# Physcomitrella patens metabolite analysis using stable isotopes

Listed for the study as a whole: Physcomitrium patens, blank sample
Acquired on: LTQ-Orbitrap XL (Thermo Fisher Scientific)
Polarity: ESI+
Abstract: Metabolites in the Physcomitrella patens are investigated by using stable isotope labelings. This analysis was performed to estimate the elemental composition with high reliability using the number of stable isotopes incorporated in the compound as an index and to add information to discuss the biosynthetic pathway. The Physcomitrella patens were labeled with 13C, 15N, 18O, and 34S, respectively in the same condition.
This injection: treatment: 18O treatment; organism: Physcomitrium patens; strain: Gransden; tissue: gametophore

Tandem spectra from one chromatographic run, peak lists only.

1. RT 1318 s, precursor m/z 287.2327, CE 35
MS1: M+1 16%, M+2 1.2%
86.082 54
126.047 9
130.087 34
132.091 72
133.144 8
182.168 53
183.230 12
200.119 73
201.103 9
228.195 18
241.222 70
242.164 28
252.030 8
270.198 100

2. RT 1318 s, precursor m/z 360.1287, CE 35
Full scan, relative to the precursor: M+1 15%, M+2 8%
105.099 19
126.949 47
161.148 43
185.165 22
189.047 100
203.076 54
230.174 20
230.965 80
248.063 63
248.985 37
266.023 64
288.955 66
307.175 59
324.943 63

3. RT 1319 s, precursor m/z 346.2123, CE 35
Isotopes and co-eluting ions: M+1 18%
130.136 13
132.116 18
185.166 24
187.161 27
188.129 42
199.131 5
205.105 16
231.068 73
241.079 30
242.228 14
259.168 100
287.064 11
300.240 8
328.222 9

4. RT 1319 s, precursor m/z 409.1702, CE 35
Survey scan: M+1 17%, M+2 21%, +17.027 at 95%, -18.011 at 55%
125.054 9
160.951 100
206.068 8
262.128 9
278.107 9
280.149 17
363.155 8
373.305 15
374.106 11
380.220 14
390.376 19
391.179 74
392.241 10
400.041 42

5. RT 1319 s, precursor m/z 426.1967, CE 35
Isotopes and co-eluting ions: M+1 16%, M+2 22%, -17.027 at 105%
143.151 10
161.043 31
231.165 8
248.935 5
355.146 8
372.144 4
372.908 22
390.084 14
391.037 100
407.393 7
408.014 7
417.125 4

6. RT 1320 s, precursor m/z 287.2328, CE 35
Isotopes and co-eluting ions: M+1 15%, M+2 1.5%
86.067 64
126.144 9
130.152 32
132.021 100
133.075 8
182.134 56
183.116 12
200.032 98
201.060 10
228.139 30
240.114 5
241.240 58
242.182 24
270.164 93

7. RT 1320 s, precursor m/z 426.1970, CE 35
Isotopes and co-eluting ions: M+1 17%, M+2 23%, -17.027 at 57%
143.140 6
161.093 17
231.073 10
355.016 4
372.168 5
372.990 25
390.112 12
390.907 100
408.728 49

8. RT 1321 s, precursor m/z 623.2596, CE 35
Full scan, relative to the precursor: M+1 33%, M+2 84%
486.349 5
559.256 6
561.273 14
603.290 13
605.138 100

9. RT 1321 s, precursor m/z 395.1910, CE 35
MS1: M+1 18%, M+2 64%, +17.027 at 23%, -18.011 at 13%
129.060 27
146.997 100
231.100 6
249.119 8
261.182 4
348.214 7
358.953 8
376.159 13
376.964 64
386.220 8

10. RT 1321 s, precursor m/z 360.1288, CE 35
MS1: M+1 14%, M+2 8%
105.072 17
126.954 48
145.005 13
161.129 43
185.094 14
189.110 100
203.079 50
231.118 67
248.058 61
248.950 33
266.098 60
289.089 66
306.985 65
324.885 61

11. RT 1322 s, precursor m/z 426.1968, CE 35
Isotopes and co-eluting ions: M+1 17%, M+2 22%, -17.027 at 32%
161.047 10
231.067 11
372.853 31
390.198 19
390.950 100

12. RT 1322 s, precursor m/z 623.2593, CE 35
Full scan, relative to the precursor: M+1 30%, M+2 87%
559.325 5
561.319 15
603.261 13
605.204 100

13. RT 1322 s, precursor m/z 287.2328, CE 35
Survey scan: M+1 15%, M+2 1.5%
86.083 60
126.165 8
130.109 36
140.080 4
200.084 100
228.189 28
241.255 80
269.182 7

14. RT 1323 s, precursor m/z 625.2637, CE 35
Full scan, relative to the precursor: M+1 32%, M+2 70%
561.348 12
563.285 9
605.268 22
606.386 14
607.258 100

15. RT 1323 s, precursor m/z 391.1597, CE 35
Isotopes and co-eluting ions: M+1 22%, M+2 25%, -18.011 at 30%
143.078 17
149.140 21
167.072 9
231.001 52
278.954 8
355.140 7
372.121 10
372.957 100
382.231 14

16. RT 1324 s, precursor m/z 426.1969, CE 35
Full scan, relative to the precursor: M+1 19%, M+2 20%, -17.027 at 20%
161.032 4
231.104 12
372.232 6
372.965 28
390.200 15
390.867 100
408.720 22

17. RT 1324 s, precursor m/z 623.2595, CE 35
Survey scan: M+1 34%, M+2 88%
559.324 6
561.310 13
603.281 12
605.166 100

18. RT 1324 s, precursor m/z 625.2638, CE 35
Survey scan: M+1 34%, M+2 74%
488.303 5
561.332 14
563.331 9
605.251 24
606.506 36
607.272 100

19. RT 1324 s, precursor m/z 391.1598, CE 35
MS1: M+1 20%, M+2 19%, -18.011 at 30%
125.038 6
127.090 4
143.145 21
149.018 23
167.020 6
187.135 6
212.994 7
231.086 51
251.053 8
278.845 7
354.919 8
372.928 100
381.193 5
382.054 13

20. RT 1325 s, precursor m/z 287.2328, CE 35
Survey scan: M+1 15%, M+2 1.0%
86.117 56
126.077 9
130.095 25
132.135 81
182.197 56
200.069 100
228.190 21
269.251 14

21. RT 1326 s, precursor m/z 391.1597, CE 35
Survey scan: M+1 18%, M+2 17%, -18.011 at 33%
143.121 9
149.053 7
231.048 72
355.143 8
372.293 22
372.942 100

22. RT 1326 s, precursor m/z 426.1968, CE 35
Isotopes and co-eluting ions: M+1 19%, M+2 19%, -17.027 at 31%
161.040 4
231.038 16
372.418 9
373.028 30
390.238 21
390.907 100
408.733 20

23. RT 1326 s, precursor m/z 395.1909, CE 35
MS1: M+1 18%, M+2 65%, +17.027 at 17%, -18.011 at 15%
129.058 11
147.009 55
231.094 14
249.062 19
333.168 5
358.779 9
376.302 26
376.992 100

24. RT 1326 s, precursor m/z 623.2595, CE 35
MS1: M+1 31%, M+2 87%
486.243 5
559.295 7
561.218 17
603.256 12
605.179 100

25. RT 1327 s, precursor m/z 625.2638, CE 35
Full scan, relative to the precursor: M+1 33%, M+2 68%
488.227 6
561.234 17
563.431 11
605.293 23
606.442 19
607.232 100

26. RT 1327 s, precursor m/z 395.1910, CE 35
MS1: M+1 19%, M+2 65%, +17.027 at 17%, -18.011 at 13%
129.142 13
147.024 61
231.115 12
248.981 20
341.012 4
358.971 9
376.862 100

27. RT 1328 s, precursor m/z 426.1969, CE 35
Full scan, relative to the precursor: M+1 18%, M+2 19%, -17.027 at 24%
231.132 14
372.257 6
373.058 35
390.278 22
390.910 100

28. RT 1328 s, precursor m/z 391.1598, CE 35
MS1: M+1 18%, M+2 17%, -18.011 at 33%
149.140 28
229.150 6
231.235 15
245.092 7
286.239 5
303.333 6
320.197 6
327.178 6
345.088 17
369.801 9
373.232 100
374.050 10
382.090 12
384.288 7

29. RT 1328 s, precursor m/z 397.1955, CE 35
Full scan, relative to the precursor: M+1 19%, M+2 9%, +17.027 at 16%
129.039 6
131.047 11
147.020 8
148.956 60
231.047 13
248.913 11
251.099 9
335.187 4
360.874 10
376.697 21
378.457 23
379.060 100

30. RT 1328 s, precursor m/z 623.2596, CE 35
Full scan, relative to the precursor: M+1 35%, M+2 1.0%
486.281 7
559.276 8
560.568 5
561.294 18
603.304 12
604.447 17
605.233 100

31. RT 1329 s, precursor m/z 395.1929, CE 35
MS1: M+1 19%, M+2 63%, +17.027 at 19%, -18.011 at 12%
129.045 20
147.036 88
231.016 15
248.937 23
333.132 5
340.930 5
358.890 11
376.141 13
376.931 100

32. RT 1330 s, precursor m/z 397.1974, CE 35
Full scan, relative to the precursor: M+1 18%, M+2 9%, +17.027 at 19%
129.142 5
131.029 13
147.096 11
148.996 66
230.922 12
233.110 4
249.059 11
251.011 7
361.162 6
376.817 13
378.295 15
378.981 100

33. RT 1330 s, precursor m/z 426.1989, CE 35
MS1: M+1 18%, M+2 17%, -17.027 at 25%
161.051 4
231.085 14
372.338 8
372.981 35
390.307 31
390.971 100
408.653 23

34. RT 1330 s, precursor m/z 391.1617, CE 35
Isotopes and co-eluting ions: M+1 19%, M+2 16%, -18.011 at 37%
235.132 28
245.238 32
322.767 100
327.245 28
330.831 19
343.340 27
345.099 21
349.134 29
355.254 53
372.162 27
372.989 90
373.683 86
374.370 23
381.802 75

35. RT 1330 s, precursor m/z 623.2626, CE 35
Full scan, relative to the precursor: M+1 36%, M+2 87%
486.260 6
559.263 7
561.309 18
603.259 10
605.126 100

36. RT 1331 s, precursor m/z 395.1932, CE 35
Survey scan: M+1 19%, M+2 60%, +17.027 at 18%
129.035 18
147.017 93
230.892 13
249.156 13
359.066 7
376.845 100

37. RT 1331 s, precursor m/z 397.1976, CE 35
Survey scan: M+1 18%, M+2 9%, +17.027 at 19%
129.078 6
131.100 12
146.987 16
149.028 82
230.935 14
233.060 5
249.061 10
251.050 8
335.281 5
360.969 10
376.726 17
378.424 30
379.032 100

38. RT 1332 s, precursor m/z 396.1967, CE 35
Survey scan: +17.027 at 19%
129.162 15
146.992 40
148.093 19
249.094 15
261.095 13
309.160 13
349.385 20
350.232 20
360.198 18
364.237 26
377.355 98
378.202 100
381.282 60
387.285 21

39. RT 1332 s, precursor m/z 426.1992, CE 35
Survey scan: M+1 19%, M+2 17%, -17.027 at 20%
231.063 14
372.200 4
372.941 37
390.231 21
390.937 100
408.732 23

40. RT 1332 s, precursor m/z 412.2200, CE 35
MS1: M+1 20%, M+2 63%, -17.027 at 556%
247.215 9
265.268 7
366.060 4
376.191 8
377.139 15
392.276 6
394.148 51
394.848 100

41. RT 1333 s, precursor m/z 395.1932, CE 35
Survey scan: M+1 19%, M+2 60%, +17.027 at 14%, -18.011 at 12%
129.036 18
146.967 85
231.007 16
248.949 18
333.101 4
341.111 7
359.018 13
376.354 28
376.976 100

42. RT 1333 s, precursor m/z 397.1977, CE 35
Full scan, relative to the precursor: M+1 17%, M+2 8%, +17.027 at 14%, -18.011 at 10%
129.033 4
130.995 9
147.032 7
149.011 41
231.006 11
248.980 7
250.720 6
360.812 8
376.825 7
378.257 13
378.957 100

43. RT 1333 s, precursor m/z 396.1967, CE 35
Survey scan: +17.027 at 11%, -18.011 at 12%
146.994 15
213.105 10
231.003 9
261.219 17
336.101 10
349.264 23
350.234 27
351.237 13
363.950 19
365.355 30
376.922 100
378.136 54
381.268 67
386.411 48

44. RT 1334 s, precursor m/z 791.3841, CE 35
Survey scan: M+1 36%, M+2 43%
600.426 13
671.219 13
688.548 13
705.311 8
715.124 9
725.043 12
731.076 21
747.370 31
748.568 8
755.417 14
773.234 100
774.430 16
778.331 9
782.973 10

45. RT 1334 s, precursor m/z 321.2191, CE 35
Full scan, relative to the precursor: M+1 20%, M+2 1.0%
120.023 100
146.132 27
164.042 6
166.147 84
192.142 30
216.215 21
234.102 56
262.153 15
275.223 9
303.116 4

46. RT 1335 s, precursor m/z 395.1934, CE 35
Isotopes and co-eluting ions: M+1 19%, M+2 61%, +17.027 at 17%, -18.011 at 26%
129.154 6
146.928 28
230.947 12
249.121 8
341.138 5
358.991 9
376.897 100

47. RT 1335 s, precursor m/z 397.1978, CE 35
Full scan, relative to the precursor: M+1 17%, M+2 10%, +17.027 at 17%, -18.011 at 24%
147.020 4
148.954 24
230.977 11
249.098 4
251.106 4
361.040 10
376.784 5
378.345 21
379.001 100

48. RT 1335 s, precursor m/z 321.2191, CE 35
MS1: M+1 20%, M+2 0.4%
120.059 100
146.172 26
164.029 4
166.173 77
192.181 30
216.219 22
234.172 51
262.170 11

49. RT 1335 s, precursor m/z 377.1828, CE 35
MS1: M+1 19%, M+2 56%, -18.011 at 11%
127.079 6
231.033 71
315.108 8
341.007 23
358.921 100

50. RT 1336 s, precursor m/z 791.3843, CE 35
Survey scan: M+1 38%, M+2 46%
333.396 11
448.933 12
582.436 9
653.610 15
662.085 13
679.827 22
711.450 11
715.388 9
728.111 9
747.403 28
755.313 15
771.319 18
773.303 100
782.549 16

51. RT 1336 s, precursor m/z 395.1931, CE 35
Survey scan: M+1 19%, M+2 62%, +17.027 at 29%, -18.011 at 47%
147.067 11
231.066 8
248.992 5
359.056 9
376.878 100

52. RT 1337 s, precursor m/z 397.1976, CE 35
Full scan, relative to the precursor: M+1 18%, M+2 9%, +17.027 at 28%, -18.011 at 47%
149.043 9
231.134 7
361.117 10
376.865 4
378.275 14
378.945 100

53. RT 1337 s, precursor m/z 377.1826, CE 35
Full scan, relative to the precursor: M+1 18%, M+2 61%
127.113 5
231.115 69
315.175 9
340.884 21
359.063 100

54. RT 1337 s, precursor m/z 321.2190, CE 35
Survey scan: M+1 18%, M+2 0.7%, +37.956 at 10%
120.120 100
146.144 28
164.078 6
166.092 78
192.183 28
216.089 22
234.062 52
262.123 15
275.249 9

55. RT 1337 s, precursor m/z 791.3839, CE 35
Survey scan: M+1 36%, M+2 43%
543.237 26
597.271 22
618.393 22
629.291 23
654.267 22
654.983 22
662.384 41
710.573 19
747.408 56
753.362 23
755.471 26
759.536 21
773.304 100
780.814 37

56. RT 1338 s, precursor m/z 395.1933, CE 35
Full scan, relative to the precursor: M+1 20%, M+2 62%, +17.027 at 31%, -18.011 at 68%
147.005 5
231.158 6
358.967 10
376.879 100

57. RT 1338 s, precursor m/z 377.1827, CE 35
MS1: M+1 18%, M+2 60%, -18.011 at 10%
127.073 4
231.126 69
315.184 8
340.765 23
358.982 100

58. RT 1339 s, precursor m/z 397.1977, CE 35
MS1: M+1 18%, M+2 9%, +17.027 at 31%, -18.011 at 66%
148.992 4
231.060 5
360.944 9
378.905 100

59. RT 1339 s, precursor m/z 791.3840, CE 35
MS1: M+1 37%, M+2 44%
381.332 13
429.253 14
628.529 23
646.623 14
668.273 21
700.863 16
714.888 14
747.307 18
756.538 18
763.511 12
773.345 100
774.464 34
775.536 16
782.515 13

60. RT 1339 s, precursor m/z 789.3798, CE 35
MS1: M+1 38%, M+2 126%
554.326 75
603.225 25
652.163 38
688.265 16
746.476 100

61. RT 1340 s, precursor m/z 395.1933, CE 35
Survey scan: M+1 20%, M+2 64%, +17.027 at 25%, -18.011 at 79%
231.127 5
359.017 10
376.371 15
377.000 100

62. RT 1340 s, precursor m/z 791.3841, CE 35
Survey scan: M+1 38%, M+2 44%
478.185 17
498.124 16
623.971 20
626.675 15
629.412 34
662.099 17
688.329 15
699.086 20
745.092 25
745.966 15
747.276 21
764.510 13
773.212 100
782.082 21

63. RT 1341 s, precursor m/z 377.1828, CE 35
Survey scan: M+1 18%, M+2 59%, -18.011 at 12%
187.091 5
231.051 76
315.120 13
340.337 5
341.002 20
358.379 16
358.994 100

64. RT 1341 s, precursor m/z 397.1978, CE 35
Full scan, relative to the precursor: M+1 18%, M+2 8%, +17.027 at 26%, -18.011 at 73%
231.063 4
361.137 11
378.440 24
379.047 100

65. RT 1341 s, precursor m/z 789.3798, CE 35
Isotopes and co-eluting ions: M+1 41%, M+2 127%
434.970 100
675.271 74
771.417 31

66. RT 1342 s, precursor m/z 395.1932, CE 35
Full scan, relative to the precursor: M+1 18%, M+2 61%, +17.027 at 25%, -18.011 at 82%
231.003 4
359.051 10
376.943 100

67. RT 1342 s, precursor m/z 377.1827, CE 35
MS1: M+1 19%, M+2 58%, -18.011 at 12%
187.157 5
231.048 80
237.176 4
315.218 11
340.900 22
359.058 100

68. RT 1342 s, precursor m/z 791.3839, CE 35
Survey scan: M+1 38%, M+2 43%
506.227 42
535.267 30
558.669 35
611.148 39
617.397 27
724.803 69
729.341 85
730.561 41
747.322 75
771.380 29
772.724 26
773.342 100
774.462 30
776.825 32

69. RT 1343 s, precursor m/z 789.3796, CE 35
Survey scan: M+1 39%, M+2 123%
426.339 100
753.357 34
771.347 34

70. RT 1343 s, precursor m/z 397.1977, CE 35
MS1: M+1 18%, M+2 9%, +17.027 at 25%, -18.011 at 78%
361.112 9
378.942 100

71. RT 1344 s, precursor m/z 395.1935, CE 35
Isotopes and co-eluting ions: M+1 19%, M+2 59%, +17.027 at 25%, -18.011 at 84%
231.137 4
358.972 10
376.930 100

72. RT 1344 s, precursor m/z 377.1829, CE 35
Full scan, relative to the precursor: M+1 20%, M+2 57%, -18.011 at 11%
127.073 4
187.131 5
231.049 79
315.169 11
340.849 21
358.428 15
359.063 100

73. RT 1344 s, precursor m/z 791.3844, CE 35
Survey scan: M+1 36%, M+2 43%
450.309 12
476.037 10
587.520 11
629.775 13
635.202 21
638.212 17
654.149 11
747.057 15
762.619 13
763.550 17
771.351 19
772.936 100
773.735 25
788.645 14

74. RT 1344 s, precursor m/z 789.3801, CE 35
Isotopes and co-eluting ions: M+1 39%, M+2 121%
341.275 10
529.853 55
541.173 31
566.195 59
647.275 100
746.132 92
753.787 72

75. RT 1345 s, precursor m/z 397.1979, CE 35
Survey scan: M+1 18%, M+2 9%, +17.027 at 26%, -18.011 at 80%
361.126 8
378.901 100

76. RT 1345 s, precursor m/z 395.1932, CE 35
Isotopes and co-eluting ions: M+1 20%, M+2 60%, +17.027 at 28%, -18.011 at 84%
358.952 11
376.395 16
376.998 100

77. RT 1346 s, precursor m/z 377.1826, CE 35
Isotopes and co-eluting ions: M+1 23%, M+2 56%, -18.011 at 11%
231.053 65
315.172 9
340.858 19
358.933 100

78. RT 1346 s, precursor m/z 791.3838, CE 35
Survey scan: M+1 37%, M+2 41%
448.991 14
474.246 9
629.417 13
640.253 9
642.180 21
671.604 7
729.296 7
747.272 22
748.220 11
754.854 17
759.490 9
771.120 9
773.147 100
781.580 10

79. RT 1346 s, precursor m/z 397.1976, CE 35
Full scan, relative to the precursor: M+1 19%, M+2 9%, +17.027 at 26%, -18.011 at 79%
360.882 10
378.939 100

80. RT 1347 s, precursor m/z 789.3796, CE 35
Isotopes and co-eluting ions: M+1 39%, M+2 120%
412.306 14
474.918 14
504.533 20
541.185 27
609.013 15
614.976 20
640.504 40
656.259 21
659.952 22
672.949 23
686.425 23
745.192 40
757.055 30
771.227 100

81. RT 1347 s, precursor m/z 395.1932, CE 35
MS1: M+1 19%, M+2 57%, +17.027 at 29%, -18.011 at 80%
231.107 5
359.149 10
376.275 12
376.942 100

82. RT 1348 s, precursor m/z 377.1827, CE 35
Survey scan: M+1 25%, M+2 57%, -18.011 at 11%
231.079 66
315.136 9
340.293 7
340.951 16
358.973 100

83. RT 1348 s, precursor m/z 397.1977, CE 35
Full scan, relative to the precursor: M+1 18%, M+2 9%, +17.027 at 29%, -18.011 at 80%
231.106 5
360.895 16
378.089 9
378.983 100

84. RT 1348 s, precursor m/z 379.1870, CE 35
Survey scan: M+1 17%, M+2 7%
187.025 4
231.053 57
233.133 11
243.092 15
271.190 62
272.185 14
291.125 10
317.196 9
319.138 31
320.162 8
342.343 5
342.952 15
360.923 100
369.982 5

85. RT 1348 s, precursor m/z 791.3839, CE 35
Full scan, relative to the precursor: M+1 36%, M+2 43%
594.324 9
628.888 12
641.325 9
651.992 12
744.795 9
746.007 11
747.210 20
748.285 23
759.499 29
771.171 29
772.673 25
773.360 100
774.549 10
782.081 21

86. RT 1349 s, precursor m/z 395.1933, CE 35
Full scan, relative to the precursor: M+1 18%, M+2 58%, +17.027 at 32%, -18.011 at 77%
147.130 4
231.074 4
359.175 8
376.882 100

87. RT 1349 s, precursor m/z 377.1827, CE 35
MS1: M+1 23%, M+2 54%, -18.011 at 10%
187.132 5
231.063 71
315.099 9
340.859 22
358.944 100

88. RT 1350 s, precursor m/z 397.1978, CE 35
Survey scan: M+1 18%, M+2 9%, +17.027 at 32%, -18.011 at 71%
360.996 10
378.898 100

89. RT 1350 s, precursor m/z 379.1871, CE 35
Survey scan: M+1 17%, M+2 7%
231.015 54
233.084 10
243.152 13
271.093 41
272.177 12
291.126 6
317.092 10
319.083 21
320.246 5
342.842 22
360.954 100
369.977 6

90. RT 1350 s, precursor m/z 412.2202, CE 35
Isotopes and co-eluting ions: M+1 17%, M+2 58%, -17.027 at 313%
377.004 18
394.179 15
394.920 100

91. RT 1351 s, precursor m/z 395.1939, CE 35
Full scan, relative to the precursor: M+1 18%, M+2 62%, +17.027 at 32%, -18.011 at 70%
146.954 6
231.121 4
359.047 8
376.899 100
